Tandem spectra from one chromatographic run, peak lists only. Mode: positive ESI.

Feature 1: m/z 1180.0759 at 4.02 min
133.9749 28
255.9940 21
259.0530 100
261.1308 25
305.0798 18
667.7740 18
677.2042 16
793.3073 24
851.4619 15
914.9336 23
935.9319 17
943.9843 35
944.0349 18
1027.6860 22

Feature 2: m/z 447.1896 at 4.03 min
78.9786 28
113.1069 100
124.0940 30
141.1347 64
142.1383 29
199.0529 32
212.0496 49
239.0785 44
253.0521 49
319.0509 74
320.0568 30
328.8641 28
341.3171 29
447.1948 87

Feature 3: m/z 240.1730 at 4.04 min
79.0423 22
133.0342 22
140.9496 26
167.0712 26
169.0689 23
181.0873 23
182.0898 33
194.0947 30
196.1097 100
197.1172 68
198.1287 22
210.1302 22
230.2683 22
240.1722 84

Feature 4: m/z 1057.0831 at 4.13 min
129.0562 21
140.0673 21
487.6970 21
512.8752 21
587.1898 24
664.9231 24
687.8856 33
710.8557 24
838.2548 24
867.6502 34
941.3723 23
943.9881 100
944.9799 40
949.5918 19

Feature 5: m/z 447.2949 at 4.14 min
168.9427 18
202.1063 17
213.1301 14
241.0754 24
258.9228 14
264.8106 23
284.1848 15
303.1849 16
330.8273 20
358.4083 20
361.2173 16
391.2122 22
401.2477 14
447.2922 100

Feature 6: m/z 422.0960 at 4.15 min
84.0166 11
103.0573 12
109.0544 11
123.0225 100
124.0292 16
165.0712 51
166.0700 18
206.0960 11
209.1361 11
222.8449 13
234.2696 12
264.0661 10
305.8524 10
385.4660 11

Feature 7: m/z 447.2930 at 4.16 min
212.9849 16
230.9698 11
264.1599 12
295.1020 13
306.0369 19
337.2004 17
348.8899 15
359.1321 13
359.2302 12
359.2604 17
388.4024 12
391.7754 11
445.7482 15
447.2875 100

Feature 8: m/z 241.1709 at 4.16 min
93.0635 42
101.9489 37
103.0471 34
109.0959 42
120.0130 40
126.0999 34
157.0845 38
168.0669 36
182.0828 34
196.0934 40
197.1071 100
210.1304 36
228.1681 37
241.1734 34

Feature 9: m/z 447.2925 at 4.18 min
195.9544 19
197.9656 16
218.9930 14
221.0360 16
230.9031 14
310.2049 16
316.0126 16
320.9392 14
334.8652 18
336.9226 15
337.3575 15
371.7180 14
444.1723 14
447.2898 100

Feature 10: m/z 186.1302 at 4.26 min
88.9527 45
100.9304 32
117.0571 34
118.9641 21
132.0855 14
138.9645 38
140.8905 46
142.0671 32
150.0161 29
158.0863 35
170.0750 30
176.9756 27
186.1282 100

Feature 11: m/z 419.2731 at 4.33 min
107.0824 31
116.0021 43
116.0653 100
117.1131 34
142.1211 40
157.9462 39
158.1152 82
159.1191 35
191.8799 34
202.0951 42
217.0737 36
273.1111 38
280.9557 38
313.2092 44

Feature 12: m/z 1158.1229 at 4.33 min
107.9678 17
133.9818 15
167.8913 20
214.0054 15
237.1046 100
238.1170 34
241.0751 15
286.1642 25
329.2360 17
705.2357 19
732.7200 17
870.6068 19
944.0109 16
996.9724 17

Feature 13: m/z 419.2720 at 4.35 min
98.0957 76
116.0692 33
116.1073 41
158.1133 100
179.0019 30
189.0836 39
216.1219 30
219.9544 30
224.1244 41
241.9167 32
293.8724 36
307.0231 31
338.2393 54
355.2575 32

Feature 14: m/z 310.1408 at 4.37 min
98.0932 59
134.1021 46
160.9697 100
161.9691 53
210.1246 43
214.9414 41
221.1042 43
225.0610 41
241.0940 54
242.0499 60
243.0449 53
270.1198 49
273.1081 42
277.1656 57

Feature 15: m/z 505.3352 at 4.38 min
133.9843 8
174.9113 6
188.0696 8
213.9591 9
215.1399 7
327.2372 6
331.9071 7
332.8687 7
362.9747 7
388.0652 7
394.8504 7
402.8522 6
468.0186 7
505.3307 100

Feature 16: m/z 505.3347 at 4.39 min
123.1071 8
181.2056 5
254.1219 8
294.8934 6
368.4246 6
370.1846 9
372.3477 6
387.9082 6
406.9532 7
420.1196 6
423.4880 6
437.9536 7
444.8115 6
505.3354 100

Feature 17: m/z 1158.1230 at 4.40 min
197.9488 15
237.1080 100
238.1076 26
239.0918 13
239.1094 26
337.1601 14
432.7127 13
530.8347 13
596.7880 14
606.7780 13
634.4597 20
671.6686 14
758.0372 13
943.9736 18

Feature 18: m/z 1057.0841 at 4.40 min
136.0719 71
241.9569 30
256.0387 23
428.9078 21
641.6845 25
671.4210 20
686.9617 19
695.6805 22
766.8913 21
774.4669 31
809.8131 20
810.0227 24
834.8580 22
943.9929 100

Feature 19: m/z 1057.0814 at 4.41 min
114.1042 50
136.0735 100
418.8275 37
478.0661 43
497.7793 38
573.7628 52
644.6630 36
717.9633 44
791.8456 36
837.8112 39
839.2579 46
885.7902 38
943.9808 57
945.9582 44

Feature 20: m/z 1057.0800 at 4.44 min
136.0693 100
359.1395 26
425.0540 36
564.6971 31
661.1199 31
732.7312 36
749.9973 30
764.7705 29
835.5884 34
858.6153 29
943.9821 92
944.0364 77
944.1098 29
944.9851 35

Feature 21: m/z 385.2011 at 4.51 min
48.0317 58
121.1408 68
145.0531 62
147.0785 74
152.8453 61
171.0714 100
174.1015 59
184.0828 55
224.1096 56
249.1556 59
254.1390 65
259.1184 60
259.1569 57
265.1561 56

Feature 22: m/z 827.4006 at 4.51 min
104.8920 5
159.0942 5
164.9209 5
183.0323 5
256.9794 7
280.9262 5
303.0084 6
425.1922 100
425.2497 5
426.1927 34
427.1982 7
443.2002 17
445.1988 5
524.7672 5

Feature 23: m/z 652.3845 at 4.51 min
192.9736 5
215.8263 5
237.1422 5
249.1085 6
250.1752 100
251.1812 24
252.1855 8
253.1870 7
317.1639 5
379.0996 10
385.1381 5
429.1638 7
509.1141 6
574.0921 5

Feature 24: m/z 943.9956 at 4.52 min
105.0613 47
168.0954 42
299.0921 54
344.0885 42
426.1981 41
479.1593 47
488.1238 45
513.0559 45
537.3969 68
537.5977 40
538.3896 100
544.0967 47
580.1264 41
623.4536 48

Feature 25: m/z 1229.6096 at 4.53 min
425.1918 100
426.1950 25
427.1935 5
443.2038 16

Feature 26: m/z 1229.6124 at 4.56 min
425.1906 100
426.1956 50
427.2050 8
443.2016 22
444.2056 6

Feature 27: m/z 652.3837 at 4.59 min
153.1086 14
192.9209 18
250.1785 100
251.1292 19
251.1785 19
252.1870 14
296.0944 12
315.7014 15
396.8462 15
427.2031 23
456.7751 13
479.0675 14
513.5876 13
537.3979 18

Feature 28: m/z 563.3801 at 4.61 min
155.9863 6
158.9611 6
168.8729 6
206.1133 6
277.1689 5
283.0785 6
332.1826 7
375.0295 6
433.9392 5
482.2311 5
484.0030 5
505.3348 6
557.0421 5
563.3730 100

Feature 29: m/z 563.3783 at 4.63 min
120.8714 4
135.0415 3
199.0453 3
229.9303 3
281.7473 3
287.9994 3
330.0277 4
395.4846 4
497.8503 3
512.9833 3
524.6892 3
525.2228 3
556.1077 3
563.3738 100

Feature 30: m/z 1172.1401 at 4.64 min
118.9860 13
151.1593 12
250.1666 11
251.1226 100
263.0482 9
390.0123 11
772.4963 9
827.6676 10
922.1491 10
942.9179 13
943.9845 13
944.0272 20
945.0500 10
970.8392 11

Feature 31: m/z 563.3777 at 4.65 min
137.0893 2
265.9909 2
274.1320 2
321.2390 2
332.2117 2
343.3872 3
345.7518 2
370.4031 2
387.2148 2
404.1875 2
432.0879 2
546.0109 2
561.3489 2
563.3754 100

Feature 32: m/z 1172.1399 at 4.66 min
142.8441 12
170.8783 11
250.1699 17
251.1227 100
252.1249 16
315.0122 11
658.8960 10
746.9048 13
749.0768 10
787.7790 12
832.3757 11
869.1812 11
943.9815 13
993.5200 11

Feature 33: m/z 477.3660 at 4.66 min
110.9541 14
124.1096 9
134.0972 9
140.8717 8
179.0259 10
202.0359 9
232.9311 8
250.1748 100
251.1254 12
251.1778 29
261.0185 10
266.1563 9
350.0248 8
402.8282 8

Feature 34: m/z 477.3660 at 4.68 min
125.9904 14
157.9563 16
245.1532 11
250.0799 12
250.1752 100
250.2215 14
251.1165 12
251.1793 15
271.9973 11
273.8914 13
282.8776 13
284.1411 12
358.9547 12
376.6578 15

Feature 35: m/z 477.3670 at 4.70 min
102.0474 18
195.0667 13
196.9337 17
198.0889 18
236.1867 12
250.1755 100
251.1771 52
259.0670 13
268.1866 13
291.2306 12
326.1341 12
327.1306 12
369.3695 13
379.4095 12

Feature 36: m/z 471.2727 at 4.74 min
101.9509 25
102.8614 36
185.0140 25
216.0985 27
223.9039 28
247.1284 39
249.1397 24
250.1725 100
297.6960 31
318.8532 27
333.9044 29
333.9881 24
370.8438 24
451.9766 24

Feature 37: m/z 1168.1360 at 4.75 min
153.0323 19
229.9092 22
243.1318 20
247.1272 100
250.1766 19
321.1641 18
526.7841 17
645.7803 19
819.7446 17
833.6050 17
858.1843 21
903.5792 19
943.9849 36
975.3969 19

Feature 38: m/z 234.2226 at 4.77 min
106.0637 100
108.0776 45
133.9682 58
149.0428 23
149.0914 68
150.1212 43
164.9260 84
176.1534 91
181.1039 64
186.0878 72
198.9669 62
214.0757 20
216.9450 38
217.1386 17

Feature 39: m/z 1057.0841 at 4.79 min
136.0726 41
138.0535 43
189.0728 40
250.1965 32
250.9054 32
331.2439 33
420.0546 31
494.5652 32
675.7143 49
757.2927 33
776.6958 32
869.5806 34
943.9995 100
950.5187 32

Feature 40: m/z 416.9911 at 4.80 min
143.0346 15
158.9749 100
159.9799 19
160.9734 81
185.1143 15
202.0954 13
224.9059 12
229.1434 14
281.9145 16
298.1913 12
304.0139 17
313.1938 14
316.3880 14
416.9908 12

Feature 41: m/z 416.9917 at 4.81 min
123.0000 11
125.9994 13
158.9756 100
159.9787 14
160.9739 43
163.9673 9
172.0955 8
199.1240 8
218.0310 9
227.1621 7
254.1568 8
332.8542 7
349.2618 7
416.9907 11

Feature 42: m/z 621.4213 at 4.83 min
226.9582 9
240.9395 8
264.9209 6
290.1380 6
312.8822 8
357.1322 6
408.9556 6
425.8509 9
467.9327 7
471.4872 10
536.9987 8
540.9811 7
593.5109 6
621.4183 100

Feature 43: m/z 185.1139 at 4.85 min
98.9567 45
101.9449 100
106.9610 38
125.8408 34
128.0655 29
128.8958 40
137.9647 39
154.0633 30
165.0692 36
170.0961 28
173.0264 41

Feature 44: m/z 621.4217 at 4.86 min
222.9223 2
225.0131 2
247.9096 2
357.0002 2
372.2516 3
372.7394 2
389.2539 2
446.8413 3
475.2716 2
496.0354 2
500.9905 3
568.3354 2
618.1416 3
621.4159 100

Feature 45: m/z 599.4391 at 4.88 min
99.0793 59
117.0861 54
175.1278 100
190.0617 56
332.2112 49
365.2682 43
386.9714 53
387.8098 42
395.4552 43
396.1719 38
407.3383 38
444.0688 39
466.0478 60
482.7814 51

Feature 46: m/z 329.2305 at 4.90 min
137.0704 39
144.0812 42
190.8638 41
194.9080 43
197.9962 42
200.8717 34
208.9344 35
209.0783 45
211.0486 39
213.0630 38
215.1716 51
231.0723 48
283.2121 34
329.2267 100

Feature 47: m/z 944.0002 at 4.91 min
241.0689 22
402.1447 20
541.6700 23
552.0168 19
577.1758 17
589.7384 17
593.7862 17
667.6606 18
702.2627 21
724.6926 17
754.6207 18
759.8513 20
786.9066 17
943.9894 100

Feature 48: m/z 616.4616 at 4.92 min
117.0829 71
174.0933 90
256.9469 75
264.8685 100
282.8773 100
284.1944 73
315.6939 65
377.2409 79
379.8045 69
392.2319 63
458.4861 85
532.1097 67
543.0328 81
552.7653 67

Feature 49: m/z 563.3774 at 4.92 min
102.0895 33
123.1158 29
124.1161 39
219.1698 46
255.0553 31
265.1569 36
362.2703 100
363.2682 45
389.3517 31
402.8315 32
431.8845 34
445.2896 37
461.6539 31
563.3762 62

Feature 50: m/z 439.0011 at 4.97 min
157.9639 6
172.9713 7
173.9832 6
177.8294 6
180.9870 100
181.9889 25
182.9460 6
182.9835 41
183.9812 9
188.1132 7
235.0592 6
274.8475 7
437.0038 7
438.9982 11

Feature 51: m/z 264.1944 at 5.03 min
108.0817 71
124.8624 68
125.9524 88
128.0474 59
176.0608 71
179.0764 93
192.0731 68
193.0851 86
194.0865 88
198.0525 75
198.9161 82
234.9494 70
238.0773 64
238.9169 100

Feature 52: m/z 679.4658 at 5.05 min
140.0484 74
339.0779 66
351.0420 59
371.9444 62
384.8174 68
424.2952 56
434.8061 60
450.2980 62
473.4423 63
475.4930 60
544.7463 68
635.7336 78
637.3506 100
677.0492 57

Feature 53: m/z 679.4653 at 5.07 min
135.0044 96
147.8761 87
162.9431 83
167.9764 98
182.0907 88
263.9139 87
317.8089 83
332.8793 81
341.1958 88
346.1106 81
432.1454 100
516.8175 88
592.3760 83
622.4144 85

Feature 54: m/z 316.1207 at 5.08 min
141.0697 35
154.0148 30
157.0624 83
161.0564 100
165.0144 32
175.0331 55
185.0554 72
187.0754 53
197.0872 36
198.0776 31
203.0688 84
205.0474 39
229.0820 39
241.0891 31

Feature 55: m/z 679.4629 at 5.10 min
147.0012 3
251.1891 3
321.2389 3
332.2116 3
341.1333 5
356.0832 3
373.0470 3
389.2462 3
515.1675 3
517.0214 3
646.3011 3
661.2583 3
663.5482 3
679.4594 100

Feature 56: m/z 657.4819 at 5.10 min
116.9926 7
229.0834 7
231.0626 8
295.0820 7
301.1418 12
313.0966 7
329.1192 9
331.1175 10
338.1244 70
339.1219 16
341.1365 100
342.1348 7
357.0999 19
375.1085 33

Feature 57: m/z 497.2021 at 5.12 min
185.0540 40
187.0732 39
203.0688 30
207.0374 26
215.0708 36
221.0096 26
283.1348 53
301.1364 54
313.1105 39
314.1172 35
321.0894 32
331.1246 44
357.0941 94
375.1102 100

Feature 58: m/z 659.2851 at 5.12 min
205.0860 9
271.0573 10
296.0843 9
307.0905 8
313.1125 9
331.1139 12
338.1254 10
341.1324 100
342.1375 21
343.1500 13
344.1218 9
357.0999 10
375.1104 25
397.1241 9

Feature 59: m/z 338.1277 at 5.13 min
68.9449 41
139.1690 41
157.0635 62
175.0061 55
185.0568 100
189.0126 77
203.0623 56
207.0346 58
213.0581 52
222.9886 56
225.0431 51
243.0518 52
259.0353 54
313.1111 52

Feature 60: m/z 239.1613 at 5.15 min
98.9864 46
136.9123 44
150.0310 44
155.9839 58
156.0824 55
158.0315 47
158.0991 46
162.0223 44
170.0597 50
171.1026 72
184.1110 100
185.1197 46
203.0558 50
233.0102 51

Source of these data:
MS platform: maXis
Preparation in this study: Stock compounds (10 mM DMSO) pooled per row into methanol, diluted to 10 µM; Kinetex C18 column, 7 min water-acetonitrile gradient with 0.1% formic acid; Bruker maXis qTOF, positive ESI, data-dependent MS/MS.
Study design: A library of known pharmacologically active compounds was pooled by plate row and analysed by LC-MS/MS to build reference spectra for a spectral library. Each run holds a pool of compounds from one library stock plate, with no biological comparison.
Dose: 10 µM
Extract: methanol
Run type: standard
Dataset: NIH Pharmacologically Active Library
